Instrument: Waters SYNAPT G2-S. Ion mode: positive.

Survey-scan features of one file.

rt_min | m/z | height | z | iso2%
20.47 | 633.112 | 4.1e2 | - | -
20.47 | 389.398 | 3.7e2 | - | -
20.47 | 773.578 | 3.5e2 | - | -
20.47 | 820.740 | 3.4e2 | - | -
20.53 | 551.496 | 5.8e2 | - | -
20.53 | 848.770 | 5.3e2 | - | -
20.53 | 561.374 | 5.3e2 | - | -
20.53 | 585.293 | 4.8e2 | - | -
20.53 | 270.217 | 4.3e2 | - | -
20.53 | 672.519 | 3.9e2 | - | -
20.61 | 104.107 | 2.2e3 | - | -
20.61 | 427.388 | 7.5e2 | - | -
20.61 | 685.444 | 5.9e2 | - | -
20.61 | 760.573 | 5.5e2 | - | -
20.61 | 818.659 | 5.3e2 | - | -
20.61 | 238.180 | 5.2e2 | - | -
20.61 | 603.531 | 5.0e2 | - | -
20.61 | 549.484 | 4.7e2 | - | -
20.61 | 277.194 | 4.1e2 | - | -
20.67 | 824.759 | 4.4e2 | - | -
20.67 | 437.235 | 4.1e2 | - | -
20.67 | 473.312 | 3.5e2 | - | -
20.73 | 410.186 | 7.0e2 | - | -
20.73 | 252.169 | 6.8e2 | - | -
20.73 | 830.660 | 4.9e2 | - | -
20.73 | 287.780 | 4.2e2 | - | -
20.73 | 774.586 | 3.8e2 | - | -
20.81 | 723.520 | 8.6e2 | - | -
20.81 | 591.387 | 5.8e2 | - | -
20.81 | 652.403 | 5.7e2 | - | -
20.81 | 517.339 | 5.6e2 | - | -
20.87 | 750.556 | 1.1e3 | - | -
20.87 | 252.171 | 8.2e2 | - | -
20.87 | 780.139 | 7.2e2 | - | -
20.87 | 369.427 | 6.9e2 | - | -
20.87 | 175.144 | 6.1e2 | - | -
20.87 | 561.363 | 5.9e2 | - | -
20.87 | 325.329 | 4.9e2 | - | -
20.87 | 310.221 | 4.4e2 | - | -
20.87 | 334.692 | 4.4e2 | - | -
20.95 | 750.564 | 7.6e2 | - | -
20.95 | 665.421 | 7.6e2 | - | -
20.95 | 389.192 | 4.1e2 | - | -
20.95 | 174.091 | 3.4e2 | - | -
20.95 | 761.582 | 3.3e2 | - | -
21.01 | 231.251 | 1.3e3 | - | -
21.01 | 640.582 | 6.6e2 | - | -
21.01 | 277.190 | 6.0e2 | - | -
21.01 | 552.634 | 5.9e2 | - | -
21.01 | 367.156 | 5.9e2 | - | -
21.01 | 260.760 | 5.4e2 | - | -
21.01 | 840.644 | 5.0e2 | - | -
21.01 | 340.393 | 4.7e2 | - | -
21.01 | 203.151 | 3.2e2 | - | -
21.09 | 779.160 | 1.2e3 | - | -
21.09 | 325.211 | 5.9e2 | - | -
21.09 | 705.500 | 5.8e2 | - | -
21.09 | 621.401 | 5.5e2 | - | -
21.09 | 326.963 | 4.3e2 | - | -
21.09 | 431.390 | 4.3e2 | - | -
21.09 | 162.092 | 3.6e2 | - | -
21.15 | 621.392 | 9.0e2 | - | -
21.15 | 459.275 | 5.4e2 | - | -
21.15 | 212.165 | 5.2e2 | - | -
21.15 | 758.572 | 4.5e2 | - | -
21.15 | 696.439 | 4.0e2 | - | -
21.15 | 849.446 | 3.8e2 | - | -
21.15 | 313.365 | 3.7e2 | - | -
21.20 | 267.000 | 7.8e2 | - | -
21.20 | 246.783 | 6.0e2 | - | -
21.20 | 473.319 | 4.8e2 | - | -
21.20 | 373.218 | 4.7e2 | - | -
21.20 | 586.292 | 3.3e2 | - | -
21.20 | 193.035 | 3.3e2 | - | -
21.29 | 336.690 | 8.4e2 | - | -
21.29 | 504.105 | 7.4e2 | - | -
21.29 | 635.411 | 7.3e2 | - | -
21.29 | 817.674 | 7.2e2 | - | -
21.29 | 454.603 | 7.0e2 | - | -
21.29 | 103.956 | 6.1e2 | - | -
21.29 | 177.128 | 4.9e2 | - | -
21.29 | 211.181 | 4.3e2 | - | -
21.29 | 479.625 | 3.9e2 | - | -
21.34 | 516.539 | 7.5e2 | - | -
21.34 | 607.385 | 7.4e2 | - | -
21.34 | 845.712 | 6.6e2 | - | -
21.34 | 753.241 | 6.1e2 | - | -
21.34 | 679.435 | 6.1e2 | - | -
21.34 | 371.101 | 6.0e2 | - | -
21.34 | 182.173 | 6.0e2 | - | -
21.34 | 213.847 | 5.6e2 | - | -
21.34 | 271.151 | 4.7e2 | - | -
21.34 | 732.553 | 4.1e2 | - | -
21.43 | 349.182 | 1.4e3 | - | -
21.43 | 837.602 | 6.4e2 | - | -
21.43 | 631.107 | 5.0e2 | - | -
21.43 | 512.414 | 5.0e2 | - | -
21.43 | 223.064 | 4.4e2 | - | -
21.43 | 400.984 | 3.4e2 | - | -
21.49 | 732.535 | 7.0e2 | - | -
